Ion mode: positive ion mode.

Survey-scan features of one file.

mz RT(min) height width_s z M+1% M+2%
991.446 3.41 9.1e3 3 - - -
427.677 3.41 4.8e3 2 - - -
933.297 3.41 4.8e3 1 - - -
257.979 3.41 3.9e3 10 - - -
933.060 3.42 9.3e3 5 - - -
203.063 3.43 1.2e4 3 1 11 -
388.193 3.43 6.4e3 2 2 48 -
842.596 3.44 3.7e3 2 - - -
545.643 3.46 4.1e3 3 3 106 -
758.566 3.46 3.4e3 18 - - -
775.426 3.47 2.3e4 4 - - -
775.572 3.47 1.6e4 4 - - -
775.715 3.47 8.9e3 4 - - -
724.070 3.47 7.7e3 3 - - -
678.566 3.47 7.3e3 4 - - -
834.998 3.48 1.8e4 2 - - -
835.150 3.48 1.4e4 2 - - -
835.306 3.48 8.3e3 2 - - -
835.459 3.48 4.2e3 2 - - -
723.934 3.48 1.3e4 3 - - -
775.641 3.48 1.2e4 3 - - -
904.413 3.48 1.2e4 4 - - -
304.248 3.48 7.3e3 3 - - -
229.139 3.48 6.1e3 4 - - -
986.805 3.48 3.5e3 4 - - -
359.104 3.49 7.1e3 2 - - -
262.073 3.49 3.9e3 2 - - -
284.054 3.49 3.3e3 2 - - -
331.210 3.50 8.4e3 4 - - -
98.984 3.51 3.6e3 3 - - -
198.940 3.52 1.6e4 1 - - -
188.920 3.52 1.3e4 1 - - -
231.908 3.52 8.6e3 23 - - -
280.099 3.52 8.2e3 3 - - -
176.554 3.52 4.5e3 46 - - -
689.877 3.53 3.8e3 4 3 84 -
690.043 3.54 4.0e3 4 - - -
171.148 3.54 3.4e4 2 1 8 -
193.130 3.54 3.8e3 3 - - -
712.046 3.55 3.2e4 3 3 131 -
848.214 3.55 6.1e3 2 - - -
725.031 3.55 4.1e3 2 - - -
543.774 3.55 4.0e3 2 2 87 -
544.028 3.55 3.9e3 2 - - -
257.979 3.55 3.7e3 10 - - -
678.577 3.56 7.8e3 3 - - -
678.771 3.56 7.8e3 2 - - -
678.970 3.56 5.5e3 2 - - -
848.460 3.56 4.6e3 3 - - -
199.188 3.56 4.2e3 183 - - -
648.764 3.56 5.4e3 2 2 64 -
678.370 3.56 4.8e3 2 - - -
629.791 3.56 3.3e3 1 - - -
695.881 3.60 2.1e4 2 2 73 -
476.907 3.60 1.3e4 2 3 75 -
714.852 3.60 9.2e3 3 2 64 -
706.871 3.60 9.2e3 2 2 77 -
613.341 3.60 7.1e3 2 2 65 -
257.975 3.61 4.0e3 3 - - -
236.168 3.61 5.3e3 5 - - -
149.060 3.62 1.2e4 3 - - -
295.049 3.62 4.5e3 3 - - -
126.989 3.62 3.9e3 4 - - -
646.575 3.63 2.6e4 2 2 52 -
646.324 3.63 1.9e4 2 2 116 -
239.966 3.63 8.1e3 19 - - -
861.423 3.63 6.9e3 3 3 150 -
525.051 3.63 4.3e3 2 - - -
525.249 3.63 3.5e3 2 - - -
655.809 3.63 3.5e3 3 2 116 -
656.060 3.64 5.1e3 3 - - -
312.151 3.64 3.8e3 3 - - -
371.265 3.64 3.8e3 17 - - -
234.203 3.65 3.4e3 3 - - -
921.900 3.65 4.3e3 3 - - -
768.251 3.66 3.9e3 2 3 120 -
922.106 3.66 3.3e3 2 - - -
921.705 3.66 3.3e3 2 1 52 -
703.572 3.67 4.9e3 15 - - -
737.401 3.68 1.7e4 3 - - -
884.679 3.68 1.5e4 3 - - -
884.878 3.68 1.3e4 3 - - -
737.234 3.68 1.3e4 2 3 111 -
884.478 3.68 1.3e4 2 1 19 -
711.399 3.68 1.1e4 2 2 85 -
737.735 3.68 9.5e3 3 - - -
737.070 3.68 6.3e3 2 1 47 -
884.275 3.68 5.3e3 3 - - -
885.277 3.68 5.0e3 3 - - -
126.989 3.68 3.9e3 7 - - -
885.076 3.69 8.1e3 3 - - -
743.726 3.69 4.6e3 2 - - -
218.974 3.71 3.4e3 20 - - -
236.999 3.71 5.0e3 81 - - -
726.646 3.71 5.0e3 2 2 61 -
726.893 3.71 3.8e3 3 - - -
257.979 3.72 3.8e3 4 - - -
595.345 3.73 6.0e3 3 1 35 -
272.933 3.75 7.7e3 14 - - -
257.975 3.76 3.7e3 5 - - -
326.084 3.76 7.4e3 2 - - -
231.907 3.76 5.4e3 3 - - -
946.503 3.77 5.7e3 3 - - -
853.457 3.77 4.3e3 3 - - -
853.262 3.77 4.1e3 3 - - -
747.413 3.77 4.0e3 3 - - -
788.751 3.77 3.8e3 2 3 115 -
789.258 3.77 3.3e3 3 - - -
914.694 3.78 2.5e4 3 - - -
913.691 3.78 2.0e4 3 - - -
768.237 3.78 1.6e4 2 3 71 -
921.684 3.78 1.4e4 3 - - -
768.070 3.78 1.3e4 3 2 89 -
921.881 3.78 1.2e4 3 - - -
921.478 3.78 9.3e3 2 1 31 -
922.082 3.78 8.9e3 3 - - -
918.682 3.78 7.2e3 3 - - -
765.577 3.78 6.9e3 2 3 72 -
768.741 3.78 6.1e3 3 - - -
658.777 3.78 6.0e3 3 - - -
918.484 3.78 5.6e3 3 - - -
946.700 3.78 5.3e3 2 - - -
767.902 3.78 5.2e3 2 - - -
788.919 3.78 4.9e3 3 - - -
653.354 3.78 4.3e3 3 - - -
946.303 3.78 4.3e3 2 - - -
946.902 3.78 4.2e3 3 - - -
658.924 3.78 4.2e3 3 - - -
893.239 3.78 4.0e3 2 - - -
653.066 3.78 3.8e3 2 - - -
771.901 3.78 3.5e3 2 - - -
773.160 3.78 3.3e3 4 - - -
761.582 3.78 2.2e4 3 1 60 -
765.736 3.78 6.3e3 3 - - -
765.407 3.78 5.3e3 3 3 109 -
658.489 3.78 4.5e3 3 - - -
929.472 3.78 4.0e3 2 - - -
747.402 3.78 4.0e3 2 - - -
892.991 3.78 3.9e3 2 2 88 -
853.658 3.78 3.9e3 2 - - -
921.278 3.78 3.8e3 3 - - -
918.289 3.78 3.8e3 3 - - -
658.632 3.79 5.6e3 3 - - -
385.147 3.79 1.7e4 2 1 16 -
204.176 3.82 4.7e3 2 - - -
126.989 3.82 3.6e3 2 - - -
872.221 3.83 5.1e3 3 - - -
844.250 3.83 9.8e3 2 - - -
844.049 3.83 8.7e3 2 - - -
676.799 3.83 5.7e3 2 2 70 -
844.651 3.83 5.2e3 3 - - -
871.972 3.83 3.9e3 2 2 83 -
126.993 3.83 3.5e3 2 - - -
398.763 3.84 4.1e3 26 - - -
315.178 3.84 3.4e3 3 - - -
758.567 3.85 1.2e4 23 1 39 -
866.667 3.86 3.4e3 3 - - -
866.868 3.86 4.4e3 3 - - -
279.096 3.87 6.7e3 1 - - -
950.562 3.87 5.0e3 2 - - -
279.092 3.89 6.9e3 6 - - -
399.770 3.90 5.2e3 28 - - -
784.582 3.91 5.4e3 18 - - -
780.549 3.93 4.3e3 13 - - -
480.337 3.93 2.3e4 2 1 31 -
909.485 3.94 5.3e3 3 - - -
908.996 3.94 9.7e3 3 - - -
908.737 3.94 9.6e3 3 - - -
908.484 3.94 4.5e3 3 - - -
942.173 3.95 6.2e3 3 - - -
831.498 3.95 4.3e3 4 - - -
831.684 3.95 3.3e3 3 - - -
760.582 3.96 1.6e4 24 - - -
759.572 3.96 4.9e3 12 - - -
831.570 3.96 4.8e3 5 - - -
946.190 3.97 4.4e3 2 - - -
780.553 3.97 4.3e3 5 - - -
900.352 3.97 3.5e3 3 - - -
782.558 3.97 7.5e3 3 - - -
808.581 3.97 3.9e3 15 - - -
942.369 3.98 5.2e3 4 - - -
721.531 3.98 3.6e3 2 - - -
239.969 3.99 5.2e3 5 - - -
891.009 3.99 4.1e3 4 - - -
782.565 3.99 7.6e3 20 - - -
714.374 4.00 3.6e3 2 - - -
272.933 4.01 5.6e3 8 - - -
231.908 4.01 9.2e3 12 - - -
786.598 4.02 1.0e4 19 1 45 -
810.601 4.03 3.6e3 9 - - -
236.999 4.06 4.2e3 16 - - -
512.197 4.07 9.0e3 14 - - -
658.255 4.07 4.1e3 14 - - -
366.140 4.08 6.1e3 15 - - -
885.600 4.08 1.1e4 2 - - -
759.279 4.09 8.3e3 2 - - -
759.571 4.09 4.2e3 10 - - -
860.490 4.09 5.0e3 3 - - -
813.677 4.09 3.7e3 7 - - -
788.619 4.10 4.4e3 11 - - -
916.113 4.10 1.1e4 3 - - -
263.124 4.12 1.2e4 3 - - -
296.118 4.12 4.8e3 3 - - -
299.111 4.13 4.8e3 3 - - -
279.092 4.15 7.3e3 13 - - -
933.946 4.15 4.0e3 2 - - -
988.708 4.16 9.6e3 2 - - -
758.566 4.16 5.3e3 18 - - -
375.234 4.17 3.6e3 2 - - -
760.584 4.18 9.0e3 5 - - -
355.264 4.18 9.0e3 3 - - -
990.938 4.18 3.5e3 3 - - -
805.086 4.18 5.1e3 3 - - -
272.933 4.20 5.5e3 5 - - -
471.183 4.21 3.2e4 3 1 19 -
239.969 4.22 5.6e3 3 - - -
266.174 4.22 5.0e3 2 - - -
261.110 4.22 3.7e3 2 - - -
357.137 4.22 3.6e3 4 - - -
237.002 4.24 4.2e3 4 - - -
856.545 4.25 3.5e3 3 - - -
272.936 4.26 5.7e3 4 - - -
760.579 4.26 5.8e3 4 - - -
929.493 4.27 5.2e3 6 - - -
786.587 4.27 5.1e3 2 - - -
929.130 4.28 1.4e4 5 - - -
929.311 4.28 1.0e4 6 - - -
470.137 4.28 3.6e3 2 - - -
479.142 4.28 2.5e4 4 1 18 110
851.704 4.28 1.1e4 3 - - -
786.423 4.29 6.7e3 3 - - -
239.966 4.29 6.5e3 7 - - -
202.216 4.29 9.7e3 2 - - -
945.958 4.29 3.3e3 2 - - -
290.075 4.30 8.0e3 5 - - -
398.342 4.30 6.3e3 2 - - -
852.118 4.30 3.6e3 5 - - -
353.229 4.31 7.0e3 3 - - -
262.113 4.31 3.8e3 4 - - -
918.398 4.34 5.2e3 3 - - -
199.182 4.35 1.4e4 2 - - -
262.236 4.35 9.8e3 3 - - -
918.310 4.35 6.5e3 5 - - -
918.493 4.35 4.7e3 5 - - -
185.114 4.35 4.2e3 29 - - -
851.783 4.36 4.6e3 2 - - -
126.993 4.38 3.6e3 3 - - -
165.044 4.39 5.5e3 4 - - -
236.999 4.39 4.6e3 4 - - -
231.907 4.40 5.5e3 15 - - -
760.579 4.42 5.9e3 8 - - -
210.186 4.43 4.0e3 3 - - -
219.896 4.43 3.3e3 19 - - -
126.990 4.44 4.1e3 3 - - -
272.933 4.45 7.0e3 15 - - -
236.999 4.46 4.3e3 7 - - -
231.907 4.46 5.3e3 1 - - -
90.507 4.48 3.4e3 7 - - -
550.215 4.49 4.0e3 4 - - -
126.994 4.50 3.6e3 3 - - -
318.880 4.51 1.0e4 2 - - -
231.908 4.51 8.4e3 29 - - -
273.954 4.51 5.8e3 26 - - -
216.950 4.51 4.0e3 61 - - -
557.220 4.56 6.9e3 3 1 29 -
938.387 4.57 4.6e3 3 - - -
860.191 4.57 4.6e3 3 - - -
90.507 4.59 3.5e3 5 - - -
627.531 4.59 3.4e3 35 - - -
287.173 4.60 6.6e3 3 - - -
758.566 4.60 3.3e3 15 - - -
760.580 4.61 6.2e3 13 - - -
367.136 4.62 5.7e3 3 - - -
90.526 4.63 3.8e3 3 - - -
112.978 4.65 1.2e4 242 - - -
250.177 4.65 7.9e3 7 - - -
279.092 4.66 1.0e4 66 - - -
301.075 4.66 3.8e3 52 - - -
90.507 4.67 4.4e3 3 - - -
282.903 4.68 3.5e3 7 - - -
271.188 4.70 9.5e3 3 - - -
239.966 4.71 8.1e3 7 - - -
247.176 4.72 4.7e3 3 - - -
90.527 4.72 4.0e3 3 - - -
223.063 4.72 3.5e3 3 - - -
292.153 4.74 1.7e4 3 1 15 -
126.994 4.75 4.5e3 2 - - -
494.317 4.76 1.5e4 2 1 32 -
156.041 4.76 7.9e3 286 - - -
236.999 4.77 4.7e3 13 - - -
359.290 4.78 3.9e3 3 - - -
282.907 4.78 3.4e3 6 - - -
511.204 4.80 3.5e3 4 - - -
552.229 4.80 1.5e4 4 1 25 9
357.278 4.80 1.2e4 4 1 25 -
219.896 4.82 3.5e3 3 - - -
353.157 4.83 1.4e4 3 1 17 -
355.263 4.83 1.3e4 2 1 23 -
126.990 4.83 4.4e3 20 - - -
373.271 4.83 4.3e3 2 - - -
177.951 4.85 3.5e3 10 - - -
365.278 4.86 4.5e3 3 - - -
236.999 4.86 4.8e3 28 - - -
239.966 4.87 8.2e3 3 - - -
237.002 4.89 4.3e3 3 - - -
350.141 4.89 3.9e3 3 - - -
299.182 4.90 3.1e4 3 1 13 -
208.943 4.90 6.6e3 164 - - -
239.969 4.91 7.8e3 2 - - -
231.250 4.92 8.0e3 3 - - -
130.967 4.93 2.7e4 185 1 4 -
219.896 4.94 3.6e3 12 - - -
177.955 4.95 3.4e3 3 - - -
344.219 4.96 5.2e3 3 - - -
239.966 4.97 8.2e3 15 - - -
616.173 4.98 7.9e3 4 1 39 -
288.291 4.98 1.2e4 3 1 19 -
245.080 4.98 5.0e3 3 - - -
385.303 4.98 4.5e3 3 - - -
158.027 4.99 2.3e4 345 - - -
142.976 5.00 3.3e4 241 - - -
362.889 5.01 2.6e4 2 - - -
198.940 5.01 1.3e4 22 1 15 -
194.153 5.01 1.1e4 245 - - -
318.879 5.01 1.1e4 2 - - -
280.098 5.01 7.2e3 2 - - -
273.955 5.01 6.2e3 8 - - -
231.907 5.01 5.8e3 3 - - -
100.112 5.01 4.3e3 2 - - -
158.960 5.02 1.0e4 109 - - -
272.933 5.02 8.6e3 63 - - -
151.035 5.02 6.8e3 111 1 14 -
129.979 5.02 3.4e3 124 - - -
254.246 5.03 7.0e3 2 - - -
272.257 5.03 1.0e4 4 - - -
256.954 5.03 3.6e3 87 - - -
485.268 5.05 4.1e3 3 - - -
229.139 5.05 3.3e3 8 - - -
231.910 5.06 5.5e3 2 - - -
494.316 5.07 1.7e4 3 1 28 -
247.662 5.08 3.8e3 2 - - -
627.538 5.08 3.4e3 13 - - -
244.261 5.10 6.2e3 3 - - -
535.205 5.11 1.9e4 2 1 20 101
318.105 5.11 1.0e4 3 - - -
244.264 5.11 6.9e3 3 - - -
320.104 5.11 4.9e3 4 - - -
219.896 5.14 3.3e3 1 - - -
168.024 5.15 3.6e3 67 - - -
254.249 5.16 1.2e4 3 1 21 -
214.252 5.16 1.6e4 3 - - -
350.987 5.16 5.6e3 4 - - -
348.989 5.17 5.8e3 5 - - -
329.001 5.17 3.4e3 4 - - -
327.178 5.18 7.8e3 3 - - -
388.304 5.18 5.4e3 3 1 28 -
419.241 5.19 4.5e3 3 - - -
289.104 5.19 4.0e3 4 - - -
256.299 5.20 7.0e3 3 1 20 -
288.291 5.20 3.8e3 3 - - -
219.899 5.21 3.4e3 8 - - -
230.246 5.22 2.3e4 3 1 16 -
185.115 5.22 6.7e3 98 - - -
344.280 5.23 1.5e4 3 1 19 -
231.907 5.23 5.6e3 7 - - -
282.907 5.24 3.5e3 6 - - -
239.966 5.26 8.6e3 5 - - -
82.014 5.27 5.4e3 262 - - -
147.035 5.27 3.7e3 105 - - -
238.216 5.27 5.6e3 3 - - -
218.151 5.29 5.0e3 111 - - -
839.662 5.29 4.9e3 3 - - -
839.258 5.29 4.6e3 4 - - -
847.051 5.29 3.5e3 3 - - -
839.459 5.30 4.4e3 3 - - -
282.903 5.30 3.7e3 19 - - -
239.969 5.31 7.9e3 6 - - -
174.127 5.32 2.6e4 3 1 13 -
280.263 5.33 2.8e4 3 1 17 -
298.272 5.33 4.8e3 3 - - -
324.235 5.35 1.3e4 3 1 19 -
168.028 5.35 4.1e3 3 - - -
237.002 5.38 4.2e3 3 - - -
282.907 5.38 3.6e3 5 - - -
437.192 5.41 2.4e4 3 1 24 4
415.210 5.41 7.2e3 3 1 26 -
236.999 5.41 4.2e3 20 - - -
453.166 5.42 7.6e3 4 1 23 -
358.293 5.42 4.4e3 3 - - -
760.583 5.43 5.6e3 48 - - -
282.903 5.43 3.3e3 4 - - -
346.198 5.44 1.7e4 3 1 18 -
429.368 5.44 1.7e4 3 1 25 -
325.138 5.45 1.1e4 3 1 19 -
159.076 5.45 9.8e3 3 - - -
307.127 5.45 9.7e3 3 1 17 -
482.324 5.45 6.3e3 3 1 30 -
521.217 5.45 6.2e3 3 1 32 -
230.122 5.45 6.7e3 3 2 31 -
627.532 5.45 4.0e3 41 - - -
